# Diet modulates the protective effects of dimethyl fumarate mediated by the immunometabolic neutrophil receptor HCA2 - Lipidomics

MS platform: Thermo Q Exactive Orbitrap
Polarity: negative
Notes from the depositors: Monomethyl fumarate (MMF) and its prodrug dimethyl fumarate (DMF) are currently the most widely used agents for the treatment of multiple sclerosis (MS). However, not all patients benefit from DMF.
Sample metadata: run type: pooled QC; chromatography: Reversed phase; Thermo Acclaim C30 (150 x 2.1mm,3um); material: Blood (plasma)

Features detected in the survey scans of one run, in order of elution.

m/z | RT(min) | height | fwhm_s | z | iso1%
588.898 | 5.78 | 1.8e5 | 11 | - | -
520.911 | 5.78 | 1.6e5 | 25 | - | -
821.497 | 5.78 | 1.4e5 | 9 | 1 | 60
1144.444 | 5.78 | 1.3e5 | 7 | - | -
656.886 | 5.78 | 1.1e5 | 11 | - | -
794.479 | 5.78 | 9.8e4 | 6 | - | -
998.443 | 5.78 | 7.5e4 | 7 | - | -
602.915 | 5.78 | 6.7e4 | 23 | - | -
848.534 | 5.78 | 5.3e4 | 7 | - | -
378.154 | 5.78 | 4.9e4 | 14 | - | -
738.889 | 5.78 | 4.6e4 | 10 | - | -
819.908 | 5.78 | 4.1e4 | 12 | - | -
588.431 | 5.78 | 4.1e4 | 11 | - | -
452.924 | 5.78 | 3.9e4 | 112 | - | -
564.936 | 5.78 | 3.2e4 | 13 | - | -
632.924 | 5.78 | 2.9e4 | 16 | - | -
461.307 | 5.78 | 2.7e4 | 22 | - | -
694.468 | 5.80 | 2.7e5 | 12 | 1 | 42
803.533 | 5.80 | 1.2e5 | 8 | - | -
293.176 | 5.80 | 1.2e5 | 11 | 1 | 24
351.252 | 5.80 | 6.9e4 | 13 | - | -
751.921 | 5.80 | 5.2e4 | 23 | - | -
534.927 | 5.80 | 5.2e4 | 52 | - | -
904.433 | 5.80 | 4.8e4 | 10 | - | -
895.151 | 5.80 | 4.1e4 | 6 | - | -
487.227 | 5.80 | 3.9e4 | 11 | - | -
460.331 | 5.80 | 3.7e4 | 12 | - | -
530.867 | 5.80 | 3.4e4 | 165 | - | -
680.858 | 5.80 | 3.3e4 | 90 | - | -
362.167 | 5.80 | 3.3e4 | 14 | - | -
429.195 | 5.83 | 1.8e5 | 6 | - | -
419.166 | 5.83 | 1.8e5 | 6 | - | -
612.870 | 5.83 | 4.4e4 | 16 | - | -
316.045 | 5.83 | 2.9e4 | 14 | - | -
634.447 | 5.86 | 1.1e5 | 15 | 1 | 40
633.158 | 5.86 | 9.5e4 | 8 | - | -
871.425 | 5.86 | 9.0e4 | 6 | - | -
283.264 | 5.86 | 7.0e4 | 9 | - | -
368.242 | 5.86 | 5.8e4 | 9 | - | -
598.855 | 5.86 | 5.1e4 | 150 | - | -
